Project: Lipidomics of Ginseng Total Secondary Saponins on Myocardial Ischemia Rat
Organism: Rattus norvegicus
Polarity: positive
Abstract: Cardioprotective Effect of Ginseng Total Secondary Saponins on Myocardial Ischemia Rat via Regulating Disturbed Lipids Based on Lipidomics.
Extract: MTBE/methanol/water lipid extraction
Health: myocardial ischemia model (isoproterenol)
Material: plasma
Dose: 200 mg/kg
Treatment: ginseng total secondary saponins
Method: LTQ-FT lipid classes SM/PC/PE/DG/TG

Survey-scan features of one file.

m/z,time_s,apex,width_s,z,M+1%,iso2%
696.538,196,8.0e4,6,1,42,9
701.494,196,5.4e4,7,1,39,7
679.512,196,5.1e4,6,1,40,9
724.570,196,1.4e4,6,-,-,-
809.622,203,4.8e4,5,1,54,8
814.578,203,4.7e4,6,1,44,8
792.596,203,2.7e4,5,1,52,-
837.654,203,1.8e4,5,-,-,-
453.344,209,2.0e4,6,2,47,-
1027.547,213,1.9e4,5,1,65,-
415.169,232,2.5e4,5,1,20,-
426.321,266,1.5e4,4,-,-,-
426.321,339,3.2e4,6,1,25,-
432.238,358,5.6e4,6,1,25,-
483.249,358,3.2e4,6,1,34,-
460.269,358,1.9e4,6,1,23,-
594.160,381,9.0e4,7,1,30,5
468.309,416,1.1e5,8,1,24,-
542.324,423,5.7e4,6,1,30,-
518.324,429,6.6e4,8,1,25,-
478.322,431,2.2e4,6,-,-,-
701.493,433,6.2e4,28,1,37,-
545.343,433,2.0e4,6,-,-,-
814.577,434,4.5e4,28,1,45,-
516.306,434,2.6e4,7,-,-,-
792.596,434,2.1e4,10,1,40,-
494.324,436,4.5e5,8,1,26,3
638.330,437,6.9e4,7,1,31,-
679.511,437,2.6e4,61,-,-,-
520.326,443,5.9e4,7,1,30,-
696.538,443,4.9e4,20,-,-,-
809.622,443,3.9e4,22,1,48,-
579.293,443,2.3e4,4,-,-,-
520.307,443,1.6e4,5,-,-,-
520.358,444,2.2e4,5,-,-,-
520.368,444,1.6e4,4,-,-,-
574.337,445,3.1e4,4,-,-,-
482.324,448,1.8e5,8,1,27,-
545.328,449,1.5e4,6,-,-,-
542.322,452,1.2e5,21,1,25,-
568.340,453,9.4e5,6,1,31,-
546.346,453,7.8e4,12,-,-,-
520.326,454,9.3e4,16,-,-,-
520.368,455,2.9e4,8,-,-,-
544.312,456,3.2e4,9,-,-,-
520.340,457,5.1e6,10,1,29,3
1063.673,457,4.5e5,5,1,52,20
1039.673,457,3.3e5,9,1,56,25
544.340,458,4.7e6,9,1,30,4
1087.673,458,1.7e5,7,1,78,-
520.332,459,9.0e4,9,-,-,-
566.321,461,1.2e5,11,-,-,-
496.327,462,4.9e4,8,-,-,-
502.293,463,9.9e4,5,-,-,-
809.622,464,3.3e4,11,-,-,-
496.327,465,1.0e5,6,-,-,-
1015.673,465,5.4e4,9,-,-,-
696.536,465,3.5e4,5,-,-,-
496.327,468,1.2e5,6,-,-,-
518.322,469,2.4e5,27,-,-,-
508.340,469,2.5e4,9,-,-,-
570.355,471,1.1e5,6,-,-,-
696.538,471,4.4e4,7,-,-,-
496.374,472,2.5e4,11,-,-,-
519.325,473,8.5e4,7,-,-,-
496.326,477,1.5e5,10,1,35,-
496.298,477,5.2e4,10,-,-,-
496.385,479,4.9e4,10,-,-,-
496.318,479,1.5e5,5,1,20,-
496.293,479,6.6e4,8,-,-,-
496.301,479,5.6e4,10,-,-,-
496.380,479,5.5e4,7,-,-,-
496.401,479,5.1e4,9,-,-,-
991.672,480,3.4e6,6,1,53,16
546.356,480,2.6e5,8,1,33,-
495.837,480,5.2e4,6,-,-,-
496.339,481,1.8e7,6,1,22,3
991.738,482,3.8e4,5,-,-,-
496.388,483,4.4e4,4,-,-,-
1017.689,484,7.3e4,12,-,-,-
992.589,484,4.1e4,5,-,-,-
454.293,488,8.1e4,5,-,-,-
1018.692,488,4.4e4,10,-,-,-
570.356,488,5.5e4,5,-,-,-
522.340,489,3.3e4,18,-,-,-
696.538,494,6.4e4,49,-,-,-
809.622,494,6.2e4,40,-,-,-
522.326,494,2.5e4,10,-,-,-
522.331,497,2.7e4,11,-,-,-
522.397,497,1.7e4,8,-,-,-
522.387,497,2.1e4,11,-,-,-
1043.705,498,1.9e5,7,1,58,15
522.355,499,5.3e6,9,1,26,3
544.337,499,2.4e5,9,1,22,-
482.361,502,2.9e5,7,1,29,-
480.345,504,2.1e5,7,1,22,-
572.371,506,7.0e4,7,-,-,-
403.233,507,1.3e5,7,1,22,-
843.413,507,2.2e4,6,-,-,-
420.259,507,1.7e5,7,1,24,-
